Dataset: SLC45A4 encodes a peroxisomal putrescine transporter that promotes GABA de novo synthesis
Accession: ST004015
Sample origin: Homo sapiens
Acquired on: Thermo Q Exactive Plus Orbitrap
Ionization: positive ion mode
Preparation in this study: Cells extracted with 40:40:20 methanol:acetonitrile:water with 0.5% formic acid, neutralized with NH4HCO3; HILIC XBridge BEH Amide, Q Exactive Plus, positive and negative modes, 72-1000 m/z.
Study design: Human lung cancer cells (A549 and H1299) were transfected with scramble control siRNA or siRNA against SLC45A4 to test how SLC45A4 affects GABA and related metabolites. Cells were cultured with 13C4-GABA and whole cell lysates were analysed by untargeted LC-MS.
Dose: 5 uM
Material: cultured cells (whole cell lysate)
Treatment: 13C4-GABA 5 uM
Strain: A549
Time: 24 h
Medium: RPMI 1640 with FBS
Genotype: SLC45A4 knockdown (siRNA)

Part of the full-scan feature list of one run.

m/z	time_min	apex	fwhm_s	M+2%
240.002	3.06	4.0e4	51	-
279.969	3.06	3.0e4	30	-
124.024	3.07	2.1e5	66	-
239.018	3.07	8.7e4	51	-
139.050	3.07	7.4e4	14	-
213.970	3.07	5.1e4	54	-
239.665	3.07	3.6e4	41	-
342.975	3.09	3.2e4	47	-
238.937	3.10	5.3e4	3	-
172.094	3.10	3.2e4	4	-
314.922	3.10	3.5e4	1	-
82.053	3.10	3.2e4	35	-
256.984	3.11	5.1e4	3	-
355.949	3.11	4.1e4	2	-
272.962	3.11	3.8e4	1	-
156.934	3.12	3.2e4	3	-
197.960	3.12	2.2e5	5	-
436.341	3.12	8.9e4	60	-
199.957	3.12	6.9e4	5	-
238.987	3.12	5.7e4	5	-
331.905	3.12	5.5e4	3	-
297.935	3.12	4.2e4	4	-
180.950	3.12	3.8e4	10	-
298.995	3.13	8.7e4	5	-
316.970	3.13	6.8e4	3	-
190.848	3.13	6.0e4	3	-
300.992	3.13	3.0e4	3	-
216.939	3.13	1.6e5	5	-
80.948	3.13	1.2e5	6	-
231.874	3.13	1.1e5	4	-
233.871	3.13	1.1e5	3	-
307.860	3.13	4.8e4	2	-
309.857	3.13	4.3e4	2	-
214.942	3.14	2.6e5	5	-
173.916	3.14	2.4e5	5	-
314.972	3.14	1.8e5	4	-
175.913	3.14	1.5e5	5	-
273.946	3.14	7.8e4	4	-
326.839	3.14	7.6e4	3	-
324.842	3.14	5.2e4	3	-
192.845	3.14	5.2e4	3	-
274.951	3.14	4.9e4	3	-
358.200	3.14	3.7e4	39	-
127.073	3.14	3.6e4	5	-
328.836	3.14	3.5e4	3	-
225.196	3.14	3.2e4	69	-
218.936	3.14	3.2e4	4	-
290.928	3.15	1.6e5	3	67
310.862	3.15	5.4e4	3	-
82.945	3.15	4.5e4	5	-
276.948	3.15	3.9e4	4	-
312.859	3.15	3.0e4	3	-
209.987	3.15	2.5e5	39	-
198.965	3.15	7.4e4	5	-
200.962	3.15	5.9e4	5	-
174.010	3.15	5.5e4	39	-
266.884	3.15	5.1e4	4	-
271.092	3.15	5.0e4	5	-
268.881	3.15	4.8e4	3	-
308.865	3.15	3.7e4	3	-
170.957	3.16	1.8e5	38	-
115.958	3.16	1.5e5	40	-
213.159	3.16	4.9e4	262	-
716.022	3.16	3.7e4	4	-
252.903	3.16	3.6e4	5	-
168.960	3.17	2.5e5	40	-
718.020	3.17	4.2e4	5	-
170.993	3.17	3.1e4	32	-
247.092	3.18	4.8e4	5	-
174.994	3.19	1.2e5	36	-
176.991	3.19	3.8e4	37	-
88.113	3.20	1.2e5	41	-
172.097	3.20	5.4e4	169	-
210.133	3.21	5.0e4	18	-
186.971	3.21	4.3e4	39	-
121.148	3.23	5.4e4	8	-
499.055	3.25	3.0e4	15	-
154.645	3.26	1.2e5	18	-
342.044	3.26	7.6e4	16	-
285.046	3.26	6.5e4	20	-
448.050	3.26	4.2e4	13	-
259.103	3.26	3.1e4	10	-
553.057	3.27	4.5e4	16	-
283.049	3.27	3.9e4	25	-
551.060	3.27	3.3e4	18	-
338.049	3.28	2.4e5	16	-
446.053	3.28	7.2e4	11	-
177.043	3.28	7.0e4	21	-
552.059	3.28	5.3e4	18	-
719.056	3.28	2.1e5	16	-
721.053	3.28	6.4e4	16	-
444.056	3.28	5.4e4	12	-
554.056	3.28	4.3e4	11	-
340.047	3.29	2.0e5	16	-
336.052	3.29	1.3e5	16	-
707.074	3.29	1.0e5	16	-
393.050	3.29	4.3e4	16	-
287.043	3.30	3.7e4	22	-
179.040	3.30	6.1e4	22	-
718.056	3.30	3.3e4	17	-
106.086	3.32	1.5e5	40	-
391.053	3.34	4.2e4	16	-
155.643	3.34	4.1e4	18	-
216.097	3.34	3.1e4	13	-
188.968	3.42	3.2e4	36	-
184.030	3.46	3.0e4	32	-
240.144	3.49	3.5e4	186	-
157.987	3.50	3.6e4	40	-
720.017	3.51	3.8e4	17	-
154.980	3.53	6.2e4	37	-
273.167	3.56	7.4e4	34	-
200.008	3.56	2.0e5	38	-
174.957	3.56	3.6e4	39	-
196.007	3.57	1.0e5	36	-
152.983	3.57	8.0e4	36	-
117.955	3.57	5.1e4	36	-
293.930	3.58	3.3e4	15	-
250.906	3.58	3.9e4	15	-
718.020	3.59	4.2e4	14	-
216.945	3.59	3.4e4	21	-
291.933	3.59	3.3e4	17	-
211.984	3.60	1.7e5	40	-
194.009	3.60	1.3e5	38	-
200.962	3.60	5.9e4	19	-
172.955	3.60	3.2e4	37	-
134.081	3.60	3.0e4	169	-
268.881	3.60	5.6e4	11	-
158.981	3.62	2.6e5	40	-
198.965	3.62	7.5e4	21	-
266.884	3.62	6.2e4	12	-
132.984	3.62	5.5e4	40	-
199.013	3.62	4.7e4	35	-
305.906	3.62	3.3e4	13	-
310.862	3.62	5.8e4	13	-
308.865	3.62	3.7e4	16	-
312.859	3.62	3.2e4	12	-
309.907	3.62	3.2e4	7	-
80.948	3.63	1.0e5	24	-
252.903	3.63	3.9e4	16	-
290.928	3.64	1.4e5	15	-
292.925	3.64	1.0e5	14	-
358.200	3.64	3.8e4	61	-
173.128	3.64	3.1e4	33	-
226.180	3.65	2.1e5	119	-
338.341	3.65	1.6e5	33	-
229.199	3.65	4.5e4	114	-
307.860	3.65	3.8e4	14	-
326.839	3.65	6.0e4	12	-
324.842	3.65	5.3e4	12	-
309.857	3.65	4.2e4	13	-
180.950	3.65	3.3e4	15	-
188.092	3.65	3.1e4	44	-
216.939	3.66	1.5e5	22	-
192.845	3.66	4.1e4	20	-
276.948	3.66	4.0e4	17	-
173.916	3.67	2.1e5	20	-
314.972	3.67	1.8e5	20	-
204.968	3.67	7.3e4	18	-
274.951	3.67	5.4e4	17	-
156.102	3.67	5.2e4	237	-
297.935	3.67	4.4e4	29	-
221.900	3.67	4.0e4	20	-
383.399	3.67	3.5e4	4	-
213.981	3.67	3.5e4	37	-
175.913	3.67	1.4e5	19	-
244.190	3.67	1.4e5	120	-
273.946	3.67	7.0e4	20	-
211.096	3.67	6.4e4	125	-
190.848	3.67	5.0e4	18	-
188.070	3.68	9.0e4	13	-
231.874	3.68	7.7e4	18	-
209.153	3.68	4.1e4	118	-
193.002	3.68	3.1e4	48	-
233.871	3.69	7.9e4	18	-
316.970	3.69	6.3e4	19	-
82.945	3.69	4.2e4	25	-
287.220	3.69	3.4e4	250	-
196.992	3.70	3.1e4	15	-
214.942	3.71	2.2e5	23	-
159.091	3.72	2.0e5	13	-
245.995	3.72	4.2e4	21	-
303.065	3.72	3.2e4	6	-
300.992	3.72	3.1e4	20	-
206.100	3.72	3.7e4	12	-
142.037	3.73	2.7e5	9	-
298.995	3.73	8.5e4	34	-
271.060	3.73	3.9e4	8	-
153.090	3.73	3.8e4	36	-
194.153	3.73	3.2e4	50	-
401.206	3.73	4.1e4	34	-
185.080	3.73	3.2e4	111	-
372.048	3.73	3.2e4	6	-
419.274	3.74	1.2e5	30	-
319.137	3.74	7.9e4	9	-
404.958	3.74	4.9e4	7	-
140.037	3.75	2.0e5	9	-
185.164	3.75	4.5e4	12	-
272.079	3.75	1.6e5	9	-
412.070	3.76	7.7e4	10	-
311.031	3.76	5.4e4	8	-
333.152	3.76	5.2e4	133	-
353.016	3.76	3.0e4	6	-
545.144	3.76	3.0e4	4	-
431.065	3.77	3.2e4	6	-
371.043	3.78	6.8e4	10	-
185.117	3.80	3.0e4	116	-
139.988	3.81	5.9e4	36	-
197.960	3.83	1.8e5	40	-
159.970	3.83	3.9e4	32	-
180.950	3.83	3.6e4	13	-
173.078	3.85	1.3e5	40	-
278.131	3.85	4.9e4	200	-
98.072	3.85	4.1e4	125	-
331.905	3.85	3.8e4	20	-
84.064	3.85	3.1e4	55	-
202.000	3.86	3.2e4	25	-
238.987	3.87	4.8e4	37	-
204.016	3.88	4.3e4	36	-
272.962	3.88	3.0e4	20	-
199.957	3.88	6.2e4	30	-
203.995	3.89	9.2e4	32	-
120.081	3.90	2.7e5	16	-
158.996	3.90	8.8e4	38	-
233.078	3.91	5.7e4	116	-
313.835	3.91	3.8e4	10	-
165.091	3.91	4.0e4	212	-
141.998	3.91	3.2e4	37	-
256.984	3.92	5.7e4	23	-
167.089	3.93	1.5e5	15	-
264.054	3.93	7.3e4	14	-
233.157	3.93	7.2e4	13	-
208.075	3.93	3.3e4	40	-
181.982	3.93	3.1e4	37	-
167.964	3.94	3.3e4	24	-
184.133	3.94	3.2e4	192	-
295.158	3.94	4.0e4	195	-
200.004	3.95	9.2e4	23	-
143.995	3.95	8.8e4	41	-
199.135	3.96	1.4e5	12	-
182.026	3.96	1.0e5	43	-
175.001	3.96	8.4e4	31	-
214.987	3.96	5.7e4	17	-
355.949	3.96	3.9e4	21	-
126.022	3.96	3.6e4	34	-
159.015	3.96	3.4e4	49	-
183.032	3.96	5.1e4	40	-
166.054	3.97	1.5e5	42	-
176.996	3.97	3.3e4	31	-
205.993	3.98	4.3e4	30	-
163.968	3.99	8.7e4	29	-
157.974	3.99	9.3e4	33	-
251.046	4.00	4.1e4	61	-
225.072	4.01	1.9e5	41	-
208.990	4.01	1.6e5	30	-
154.005	4.01	1.0e5	40	-
444.379	4.01	7.8e4	30	-
165.965	4.01	4.8e4	27	-
158.972	4.01	4.1e4	32	-
97.992	4.01	3.9e4	43	-
124.024	4.02	2.2e5	38	-
339.017	4.02	1.9e5	29	-
202.994	4.02	8.7e4	31	-
103.062	4.02	6.8e4	18	-
340.996	4.02	6.4e4	38	-
118.065	4.02	5.0e4	133	-
240.003	4.02	3.7e4	23	-
183.024	4.03	1.1e5	41	-
282.013	4.03	7.3e4	31	-
206.992	4.04	2.5e5	30	-
104.993	4.04	2.1e5	28	-
202.056	4.04	5.3e4	39	-
139.018	4.04	5.3e4	41	-
112.979	4.04	4.4e4	42	-
227.069	4.04	3.4e4	25	-
116.986	4.04	3.1e4	34	-
189.018	4.04	3.1e4	27	-
180.950	4.04	3.1e4	7	-
341.991	4.05	3.9e4	22	-
169.105	4.05	3.7e4	13	-
325.019	4.05	3.4e4	22	-
314.922	4.05	3.3e4	25	-
323.039	4.06	1.0e5	26	-
256.964	4.06	5.7e4	30	-
364.016	4.06	3.2e4	36	-
205.998	4.06	3.1e4	22	-
197.992	4.06	3.1e4	35	-
206.077	4.06	2.0e5	41	-
141.005	4.06	1.8e5	41	-
184.045	4.07	2.2e5	36	15
225.029	4.07	1.8e5	27	-
142.035	4.07	1.2e5	41	-
552.909	4.07	5.8e4	15	-
142.976	4.07	3.5e4	22	-
111.056	4.07	3.1e4	77	-
130.097	4.07	3.0e4	5	-
260.044	4.08	4.0e4	39	-
213.970	4.08	3.4e4	39	-
223.058	4.08	7.8e4	43	-
168.052	4.08	3.7e4	40	-
554.905	4.09	2.8e5	15	-
571.931	4.09	1.4e5	15	-
537.878	4.09	1.2e5	15	-
578.904	4.09	5.9e4	10	-
209.052	4.09	3.3e4	20	-
254.996	4.11	3.0e4	36	-
168.025	4.11	4.1e4	22	-
382.968	4.13	3.2e4	23	-
338.967	4.18	1.4e5	37	-
420.970	4.18	4.8e4	26	-
88.051	4.19	6.3e4	6	-
322.990	4.20	4.6e4	36	-
222.112	4.20	3.2e4	114	-
238.937	4.21	6.0e4	39	-
379.993	4.22	5.1e4	39	-
388.211	4.23	2.7e5	97	-
167.169	4.24	1.1e5	51	-
121.124	4.25	5.8e4	5	-
323.189	4.25	3.8e4	79	-
313.333	4.26	1.9e5	37	-
255.118	4.28	3.5e4	16	-
271.096	4.28	7.1e4	15	-
313.835	4.30	8.7e4	35	-
293.078	4.30	6.1e4	14	-
410.040	4.30	3.1e4	12	-
334.054	4.31	3.1e4	16	-
337.104	4.32	7.2e4	85	-
320.341	4.32	6.8e4	34	-
407.283	4.32	2.4e5	95	-
365.135	4.32	6.2e4	35	-
116.107	4.33	7.3e4	38	-
383.203	4.35	2.4e5	43	-
261.109	4.37	2.0e5	69	-
322.185	4.39	2.4e5	98	-
419.274	4.39	1.1e5	10	-
401.206	4.39	3.8e4	10	-
344.984	4.40	3.0e4	34	-
302.973	4.43	3.1e4	22	-
238.165	4.46	3.5e4	202	-
192.138	4.46	8.0e4	210	-
157.083	4.48	5.4e4	39	-
187.192	4.48	4.4e4	58	-
285.188	4.48	4.0e4	72	-
324.951	4.48	3.9e4	11	-
159.185	4.48	6.4e4	44	-
299.110	4.48	5.4e4	36	-
280.175	4.48	3.3e4	109	-
90.092	4.49	1.5e5	32	-
128.954	4.49	8.5e4	32	-
91.441	4.49	5.5e4	16	-
306.263	4.49	4.2e4	189	-
208.154	4.49	4.1e4	230	-
102.128	4.50	1.6e5	116	-
89.071	4.50	1.4e5	143	-
114.128	4.50	1.4e5	49	-
248.965	4.50	6.7e4	13	-
180.159	4.50	3.5e4	144	-
101.060	4.51	5.4e4	197	-
267.195	4.51	3.0e4	159	-
146.980	4.52	1.4e5	130	-
160.133	4.52	1.2e5	22	-
284.098	4.52	8.5e4	12	-
149.013	4.52	6.8e4	33	-
115.118	4.52	6.8e4	40	-
191.164	4.52	5.0e4	72	-
107.120	4.52	5.4e4	47	-
183.078	4.52	3.4e4	30	-
284.185	4.53	2.4e5	98	-
207.989	4.53	9.5e4	12	-
166.963	4.53	3.5e4	12	-
151.011	4.53	3.2e4	38	-
374.062	4.53	3.1e4	54	-
324.216	4.54	7.3e4	32	-
167.013	4.54	2.0e5	19	-
217.107	4.54	1.8e5	110	-
436.341	4.54	1.4e5	64	-
235.154	4.54	7.3e4	140	-
252.180	4.54	5.5e4	77	-
184.097	4.54	3.1e4	68	-
125.986	4.55	6.8e4	15	-
89.079	4.55	6.0e4	126	-
98.060	4.55	3.4e4	130	-
252.015	4.57	1.0e5	6	-
292.992	4.57	8.5e4	8	-
236.038	4.57	5.3e4	8	-
328.001	4.57	5.0e4	9	-
277.014	4.57	3.6e4	9	-
398.988	4.57	3.5e4	6	-
249.206	4.57	3.4e4	99	-
195.011	4.58	5.9e4	7	-
135.003	4.58	3.3e4	6	-
372.065	4.58	3.2e4	62	-
383.011	4.58	3.2e4	5	-
285.991	4.59	3.1e4	8	-
368.978	4.60	9.0e4	11	-
353.000	4.60	6.4e4	13	-
196.118	4.60	3.7e4	221	-
125.071	4.61	7.8e4	153	-
245.095	4.62	3.1e4	6	-
416.373	4.62	9.3e4	94	-
94.071	4.64	3.0e4	32	-
